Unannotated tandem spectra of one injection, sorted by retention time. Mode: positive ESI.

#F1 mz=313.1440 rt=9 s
65.039  2 / 91.055  73 / 121.025  2 / 123.082  2 / 149.023  100 / 183.062  1
205.085  32 / 239.071  5 / 271.942  2 / 313.143  63

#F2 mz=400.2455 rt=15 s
59.064  5 / 88.113  100 / 200.074  4 / 300.165  5 / 339.970  12 / 340.950  4
341.098  7 / 365.335  5 / 383.303  6 / 400.249  87

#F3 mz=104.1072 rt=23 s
56.051  1 / 58.067  44 / 59.073  5 / 60.082  61 / 104.105  100

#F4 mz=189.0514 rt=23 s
112.896  83 / 114.893  100 / 148.001  1 / 189.052  53

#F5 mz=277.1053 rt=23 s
112.896  33 / 136.940  2 / 277.104  100

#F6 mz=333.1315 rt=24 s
136.940  100 / 234.916  54 / 333.132  41

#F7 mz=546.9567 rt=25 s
112.895  44 / 136.940  17 / 268.831  36 / 284.971  11 / 292.874  100 / 300.945  11
308.852  10 / 448.810  63 / 464.786  13 / 546.956  26

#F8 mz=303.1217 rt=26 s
122.924  1 / 136.941  5 / 138.938  24 / 202.971  1 / 204.927  1 / 204.965  1
218.944  2 / 220.941  9 / 234.921  1 / 303.120  100

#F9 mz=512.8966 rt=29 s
136.940  78 / 218.943  23 / 234.917  100 / 316.921  56 / 317.049  6 / 332.894  55
414.900  52 / 415.219  46 / 453.056  7 / 512.895  19

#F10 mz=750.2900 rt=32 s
364.119  100 / 425.134  27 / 750.291  23

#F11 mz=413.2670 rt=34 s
88.113  32 / 302.188  1 / 315.084  1 / 326.172  1 / 352.875  1 / 376.264  1
378.192  2 / 378.214  2 / 396.229  18 / 413.270  100

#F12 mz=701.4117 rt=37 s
293.187  1 / 326.163  11 / 376.260  100 / 414.211  1 / 453.156  2 / 701.412  94

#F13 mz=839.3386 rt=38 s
425.136  29 / 453.167  100 / 463.364  21 / 464.369  23 / 839.339  25

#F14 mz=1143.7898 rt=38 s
376.260  50 / 393.286  91 / 751.510  30 / 768.539  100 / 1143.788  39

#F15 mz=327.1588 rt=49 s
98.985  9 / 121.029  19 / 149.059  29 / 174.991  8 / 177.055  19 / 177.089  8
205.085  100 / 309.148  14 / 310.238  8 / 327.162  72

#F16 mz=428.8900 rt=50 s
75.003  2 / 98.985  26 / 208.954  42 / 318.920  46 / 327.148  3 / 327.165  5
341.165  5 / 369.144  3 / 369.199  3 / 428.894  100

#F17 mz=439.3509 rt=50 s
140.144  8 / 235.168  2 / 263.733  4 / 300.276  100 / 300.777  7 / 321.283  4
347.284  2 / 348.287  4 / 373.318  2 / 439.351  11

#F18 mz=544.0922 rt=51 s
88.117  1 / 98.989  1 / 130.104  2 / 300.277  7 / 317.114  1 / 371.156  2
526.896  17 / 544.099  100

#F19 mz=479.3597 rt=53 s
88.112  13 / 359.190  2 / 381.105  2 / 381.135  1 / 392.244  2 / 392.262  2
419.155  2 / 444.299  2 / 462.211  1 / 479.358  100

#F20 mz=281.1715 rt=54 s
121.027  3 / 123.032  4 / 123.118  3 / 137.140  3 / 149.023  47 / 150.026  73
151.028  100 / 206.091  7 / 207.090  16 / 245.224  4

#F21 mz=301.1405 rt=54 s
58.068  10 / 140.143  7 / 141.147  3 / 209.150  2 / 210.154  2 / 235.167  3
236.164  1 / 240.232  7 / 264.232  3 / 301.141  100

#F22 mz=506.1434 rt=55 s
87.045  3 / 183.989  3 / 189.108  7 / 230.246  3 / 249.117  4 / 249.132  3
446.118  8 / 464.128  6 / 488.903  4 / 506.145  100

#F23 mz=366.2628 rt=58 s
88.075  1 / 88.113  100 / 279.093  5 / 348.289  1 / 349.280  2 / 366.265  35

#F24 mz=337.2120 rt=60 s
59.063  87 / 149.060  6 / 187.114  4 / 201.060  5 / 215.108  3 / 262.084  4
279.084  4 / 302.212  4 / 319.267  7 / 337.214  100

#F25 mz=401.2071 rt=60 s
59.063  44 / 88.112  33 / 89.117  16 / 296.952  8 / 319.116  13 / 341.103  14
365.291  6 / 383.327  10 / 384.269  13 / 401.207  100

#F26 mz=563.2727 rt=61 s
59.062  7 / 133.089  2 / 483.424  7 / 563.277  100

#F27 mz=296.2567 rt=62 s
57.072  1 / 121.029  3 / 149.023  100 / 205.085  14 / 279.159  18 / 296.255  27

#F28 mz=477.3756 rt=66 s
60.084  1 / 102.128  20 / 336.260  3 / 376.258  6 / 390.330  1 / 417.070  2
460.231  1 / 460.266  1 / 460.304  3 / 477.381  100

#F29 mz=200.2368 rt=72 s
54.988  6 / 57.072  3 / 71.089  2 / 71.952  2 / 98.975  92 / 140.002  25
158.995  11 / 159.031  14 / 183.072  2 / 200.236  100

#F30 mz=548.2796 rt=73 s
120.967  3 / 164.004  2 / 164.015  2 / 385.272  7 / 407.253  11 / 425.265  2
487.233  3 / 505.231  33 / 530.365  2 / 548.275  100

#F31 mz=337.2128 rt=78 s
59.063  100 / 135.077  2 / 149.101  3 / 214.957  3 / 216.939  3 / 255.138  4
279.090  6 / 296.236  7 / 319.262  2 / 337.210  65

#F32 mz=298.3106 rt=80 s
95.083  3 / 150.028  3 / 151.030  4 / 250.253  3 / 256.966  4 / 262.255  4
280.263  46 / 281.161  4 / 281.248  6 / 298.311  100

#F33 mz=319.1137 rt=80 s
58.069  5 / 59.060  3 / 109.105  4 / 160.902  2 / 184.119  5 / 214.962  3
246.223  3 / 256.226  5 / 263.155  2 / 319.114  100

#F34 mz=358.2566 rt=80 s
221.115  12 / 253.144  26 / 256.962  56 / 281.212  45 / 285.233  16 / 309.205  95
323.296  10 / 341.094  100 / 341.306  12 / 358.261  35

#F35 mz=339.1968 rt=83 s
121.029  9 / 149.059  20 / 161.097  6 / 189.129  9 / 217.123  6 / 256.964  8
267.136  10 / 283.140  8 / 321.188  8 / 339.198  100

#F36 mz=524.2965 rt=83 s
106.049  2 / 265.253  3 / 339.292  63 / 352.294  4 / 361.284  2 / 419.257  9
463.218  3 / 481.237  12 / 506.283  11 / 524.291  100

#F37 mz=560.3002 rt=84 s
59.062  30 / 88.114  7 / 102.126  3 / 457.333  4 / 500.289  4 / 560.296  100

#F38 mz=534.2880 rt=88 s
104.104  1 / 105.068  2 / 162.958  1 / 249.116  2 / 256.297  2 / 475.220  16
478.265  1 / 489.225  9 / 516.348  1 / 534.293  100

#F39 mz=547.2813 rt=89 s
59.063  10 / 133.086  2 / 184.072  9 / 185.076  3 / 292.239  3 / 336.257  1
404.230  3 / 529.352  2 / 530.373  21 / 547.283  100

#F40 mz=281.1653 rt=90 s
121.028  3 / 123.035  4 / 149.023  63 / 150.024  93 / 151.028  100 / 205.082  3
206.089  8 / 207.091  16 / 245.223  4 / 281.167  29

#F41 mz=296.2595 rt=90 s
121.028  3 / 149.023  100 / 205.085  21 / 279.158  26 / 296.258  2

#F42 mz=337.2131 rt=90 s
59.063  100 / 107.050  4 / 116.050  3 / 131.089  3 / 149.094  5 / 159.078  3
172.115  4 / 187.109  5 / 279.096  7 / 337.212  90

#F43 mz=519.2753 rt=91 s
104.107  1 / 253.071  2 / 269.066  1 / 314.270  1 / 317.032  3 / 325.134  1
446.181  5 / 459.241  2 / 460.250  12 / 502.246  100

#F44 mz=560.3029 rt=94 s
59.065  3 / 162.954  1 / 162.972  1 / 439.184  14 / 500.243  6 / 501.242  23
502.332  2 / 518.333  2 / 543.390  6 / 560.308  100

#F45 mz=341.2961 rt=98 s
107.050  15 / 135.081  20 / 149.058  16 / 163.111  65 / 184.110  39 / 212.142  28
219.134  36 / 268.206  29 / 324.267  12 / 341.294  100

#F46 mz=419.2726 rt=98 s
59.060  2 / 59.068  3 / 149.021  7 / 293.170  7 / 339.285  2 / 345.123  2
359.207  4 / 383.337  3 / 402.053  3 / 419.276  100

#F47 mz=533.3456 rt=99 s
59.061  3 / 59.068  1 / 367.201  1 / 392.289  18 / 472.161  3 / 473.151  5
473.248  3 / 475.202  3 / 475.241  2 / 533.351  100

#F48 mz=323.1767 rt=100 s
207.070  6 / 223.090  5 / 224.065  5 / 235.082  18 / 251.083  18 / 252.088  48
262.979  8 / 305.272  7 / 308.148  9 / 323.176  100

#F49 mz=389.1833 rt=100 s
59.065  22 / 59.070  11 / 60.067  1 / 84.079  4 / 111.096  16 / 129.057  9
372.313  21 / 389.188  100

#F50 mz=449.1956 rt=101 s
59.064  11 / 88.110  1 / 301.145  1 / 340.714  1 / 389.180  6 / 389.252  2
389.272  7 / 389.303  1 / 390.271  15 / 449.198  100

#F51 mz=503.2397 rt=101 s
105.068  12 / 119.085  27 / 164.008  14 / 340.293  18 / 383.192  10 / 423.392  14
459.125  12 / 460.248  35 / 486.355  13 / 503.245  100

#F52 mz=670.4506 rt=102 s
184.079  8 / 478.320  6 / 478.356  5 / 496.343  100 / 532.356  5 / 609.237  5
610.314  15 / 652.351  5 / 653.382  14 / 670.443  84

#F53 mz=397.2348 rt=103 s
59.063  26 / 119.027  19 / 121.026  22 / 149.060  82 / 191.106  35 / 219.137  100
337.220  23 / 351.199  23 / 379.232  37 / 379.305  51

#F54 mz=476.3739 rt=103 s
85.032  1 / 313.273  3 / 364.177  2 / 415.224  3 / 420.245  2 / 433.234  18
441.329  1 / 459.280  2 / 459.304  1 / 476.374  100

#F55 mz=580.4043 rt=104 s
184.074  14 / 301.140  25 / 302.145  26 / 457.207  2 / 504.345  6 / 518.259  2
520.241  6 / 520.277  2 / 522.353  100 / 580.407  18

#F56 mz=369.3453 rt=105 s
59.064  29 / 88.111  7 / 89.116  3 / 144.099  5 / 166.090  3 / 171.110  4
201.085  3 / 301.137  26 / 334.283  6 / 369.345  100

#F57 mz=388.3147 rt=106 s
59.061  100 / 133.083  18 / 241.186  20 / 283.269  22 / 307.242  20 / 328.082  28
347.191  19 / 353.282  22 / 371.233  44 / 371.322  52

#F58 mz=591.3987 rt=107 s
59.064  8 / 465.204  6 / 474.274  12 / 511.418  5 / 511.460  13 / 530.128  7
533.332  24 / 533.353  49 / 574.411  4 / 591.401  100

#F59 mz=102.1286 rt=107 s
57.072  2 / 58.069  2 / 60.047  100 / 60.084  25 / 61.068  1 / 84.081  1
102.128  89

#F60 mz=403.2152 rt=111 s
231.075  1 / 283.264  11 / 284.267  32 / 342.094  1 / 343.196  100 / 344.199  5

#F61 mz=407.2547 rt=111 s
59.061  8 / 129.104  9 / 149.055  8 / 155.013  16 / 324.177  13 / 325.208  38
347.185  44 / 349.214  29 / 389.338  11 / 407.253  100

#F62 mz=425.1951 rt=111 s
59.061  3 / 155.009  7 / 156.014  3 / 239.159  4 / 322.308  11 / 365.195  4
408.254  31 / 408.336  28 / 408.360  6 / 425.197  100

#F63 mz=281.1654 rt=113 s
121.025  4 / 122.031  3 / 123.034  5 / 149.022  58 / 150.027  83 / 151.028  100
205.087  5 / 206.093  8 / 207.090  13 / 281.167  26

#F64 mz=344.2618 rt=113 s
98.986  1 / 215.024  2 / 240.267  10 / 255.212  2 / 298.253  6 / 327.005  4
327.080  25 / 327.203  2 / 327.238  6 / 344.262  100

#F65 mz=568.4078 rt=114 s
104.107  2 / 184.073  13 / 492.344  7 / 510.356  100 / 568.411  15

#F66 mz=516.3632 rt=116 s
104.108  3 / 161.017  1 / 268.297  1 / 327.283  4 / 333.303  1 / 406.308  1
413.260  3 / 413.272  1 / 457.289  32 / 516.363  100

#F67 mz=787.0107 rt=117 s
104.108  1 / 327.294  1 / 473.267  24 / 474.253  1 / 512.366  1 / 532.335  100
533.336  5 / 534.331  1 / 787.014  21

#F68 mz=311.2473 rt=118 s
106.066  13 / 161.095  3 / 162.129  24 / 199.122  21 / 209.123  5 / 225.141  14
253.162  3 / 255.187  17 / 293.286  5 / 311.251  100

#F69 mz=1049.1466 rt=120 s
473.256  10 / 489.228  5 / 510.361  5 / 532.339  46 / 533.334  14 / 548.315  23
549.311  5 / 1041.647  5 / 1041.690  19 / 1049.152  100

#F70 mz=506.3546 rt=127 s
104.108  2 / 147.020  2 / 184.071  2 / 228.269  13 / 321.030  6 / 365.309  4
377.095  15 / 433.157  9 / 489.217  18 / 506.359  100

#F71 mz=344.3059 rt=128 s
58.067  3 / 98.985  1 / 215.025  2 / 251.001  1 / 268.301  13 / 303.153  1
327.009  3 / 327.078  24 / 327.327  1 / 344.308  100

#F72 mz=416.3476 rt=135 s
59.063  31 / 283.267  11 / 295.194  32 / 296.197  100 / 297.192  15 / 297.280  78
356.131  10 / 356.226  24 / 399.232  13 / 399.351  9

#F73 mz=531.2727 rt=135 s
119.088  25 / 133.062  7 / 171.118  4 / 253.162  4 / 263.144  8 / 275.289  3
342.325  5 / 397.190  7 / 472.289  4 / 531.277  100

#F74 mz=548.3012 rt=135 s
119.085  23 / 133.066  5 / 263.130  10 / 270.315  7 / 307.112  5 / 397.198  16
489.233  3 / 489.274  5 / 531.272  100 / 548.307  48

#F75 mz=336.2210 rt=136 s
163.109  7 / 253.166  3 / 268.271  11 / 295.194  100 / 301.174  11 / 301.255  5
301.288  3 / 313.200  4 / 318.301  4 / 336.216  16

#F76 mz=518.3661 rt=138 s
159.065  37 / 265.254  7 / 313.271  6 / 381.301  77 / 441.318  29 / 459.196  15
483.381  13 / 501.334  9 / 501.349  9 / 518.370  100

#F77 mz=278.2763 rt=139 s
93.037  4 / 97.071  7 / 98.975  17 / 121.030  6 / 149.023  100 / 149.070  6
158.011  24 / 205.083  24 / 218.037  6 / 261.241  4

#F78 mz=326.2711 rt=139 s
155.031  14 / 266.286  22 / 285.167  63 / 298.311  23 / 308.268  35 / 308.295  34
308.330  100 / 309.225  51 / 309.243  18 / 326.268  69

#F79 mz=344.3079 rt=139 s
215.027  2 / 250.998  2 / 251.044  2 / 268.301  13 / 326.999  3 / 327.079  30
327.200  3 / 327.272  2 / 327.307  2 / 344.307  100

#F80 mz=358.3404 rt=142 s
59.063  23 / 88.114  4 / 152.063  8 / 229.043  4 / 256.964  51 / 323.306  7
341.093  100 / 341.140  7 / 341.242  5 / 341.307  10

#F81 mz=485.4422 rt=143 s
88.112  2 / 207.094  2 / 243.291  2 / 295.200  3 / 321.200  2 / 324.325  100
344.314  3 / 365.252  3 / 425.194  2 / 427.389  63

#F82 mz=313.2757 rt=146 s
65.038  4 / 91.055  82 / 149.023  100 / 205.086  24 / 254.274  4 / 281.252  4
295.203  3 / 295.293  3 / 296.193  4 / 313.275  16

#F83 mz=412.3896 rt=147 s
59.063  33 / 88.115  10 / 100.115  3 / 285.156  4 / 338.247  4 / 371.221  9
376.318  34 / 377.335  8 / 394.366  9 / 412.388  100

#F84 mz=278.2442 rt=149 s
98.976  3 / 123.081  3 / 149.022  53 / 158.010  18 / 205.085  18 / 218.064  3
237.132  5 / 243.121  12 / 261.241  3 / 278.246  100

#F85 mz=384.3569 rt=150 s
59.062  50 / 262.194  10 / 302.141  100 / 324.213  14 / 338.340  12 / 343.137  52
349.306  28 / 367.281  13 / 367.313  16 / 367.333  10

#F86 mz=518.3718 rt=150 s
159.064  30 / 227.130  6 / 265.249  5 / 313.270  10 / 381.301  48 / 441.321  21
483.369  40 / 501.336  5 / 501.376  9 / 518.370  100

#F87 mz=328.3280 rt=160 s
59.063  24 / 227.133  4 / 270.276  6 / 280.298  9 / 292.300  5 / 293.282  4
310.309  100 / 310.348  6 / 311.292  17 / 328.324  70

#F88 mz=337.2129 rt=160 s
59.063  100 / 236.131  1 / 279.091  6 / 301.222  2 / 310.302  2 / 319.255  2
320.272  2 / 320.296  1 / 320.310  2 / 337.214  72

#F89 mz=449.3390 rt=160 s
59.062  100 / 59.091  2 / 88.114  3 / 135.074  8 / 140.139  11 / 310.984  16
348.231  19 / 414.316  14 / 431.385  19

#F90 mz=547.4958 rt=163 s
88.115  18 / 268.296  36 / 269.207  12 / 269.301  37 / 460.399  74 / 487.189  11
488.295  42 / 511.139  33 / 530.384  43 / 547.496  100

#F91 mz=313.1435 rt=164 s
57.074  3 / 91.055  89 / 95.079  2 / 149.023  100 / 205.088  37 / 267.273  4
268.267  14 / 271.272  5 / 295.305  5 / 313.146  55

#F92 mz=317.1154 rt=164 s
149.064  4 / 256.960  15 / 257.278  3 / 258.258  3 / 259.211  5 / 268.269  4
276.292  2 / 282.246  4 / 299.247  4 / 317.115  100

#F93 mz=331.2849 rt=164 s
91.055  46 / 92.061  33 / 149.023  66 / 150.028  46 / 206.088  19 / 252.999  23
271.027  20 / 313.271  100 / 314.148  99 / 314.271  20

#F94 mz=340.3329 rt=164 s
59.063  45 / 102.126  5 / 109.102  6 / 158.992  11 / 239.121  14 / 257.964  5
282.274  11 / 305.251  6 / 322.346  100 / 323.298  53

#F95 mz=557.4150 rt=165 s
89.061  4 / 133.083  3 / 177.111  5 / 221.135  4 / 313.309  5 / 372.239  3
436.770  7 / 513.193  3 / 548.909  19 / 557.412  100

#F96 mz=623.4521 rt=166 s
89.058  2 / 133.084  2 / 327.073  1 / 328.328  1 / 353.214  1 / 502.811  2
525.361  2 / 614.938  13 / 621.468  1 / 623.446  100

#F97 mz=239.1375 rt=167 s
84.082  10 / 105.033  10 / 127.053  6 / 127.090  5 / 154.082  9 / 155.047  9
163.073  8 / 197.096  19 / 197.141  6 / 239.140  100

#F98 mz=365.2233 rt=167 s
140.144  6 / 235.084  5 / 238.073  4 / 251.080  14 / 252.089  15 / 253.097  20
266.101  3 / 348.318  4 / 350.201  4 / 365.220  100

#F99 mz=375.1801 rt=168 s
120.080  9 / 121.089  8 / 248.245  8 / 266.255  17 / 284.268  4 / 340.291  30
357.163  5 / 357.310  4 / 358.301  35 / 375.182  100

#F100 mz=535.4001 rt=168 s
133.088  5 / 177.113  5 / 256.299  12 / 257.265  5 / 257.304  15 / 309.194  6
517.342  4 / 518.365  7 / 526.887  27 / 535.401  100

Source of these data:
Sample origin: Mus musculus
Study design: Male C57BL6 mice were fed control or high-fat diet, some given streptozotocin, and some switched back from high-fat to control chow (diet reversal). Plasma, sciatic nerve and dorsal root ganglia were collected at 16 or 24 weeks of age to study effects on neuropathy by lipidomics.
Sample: material: dorsal root ganglia; treatment: high-fat diet; time: 24 weeks of age; strain: C57BL/6
Title: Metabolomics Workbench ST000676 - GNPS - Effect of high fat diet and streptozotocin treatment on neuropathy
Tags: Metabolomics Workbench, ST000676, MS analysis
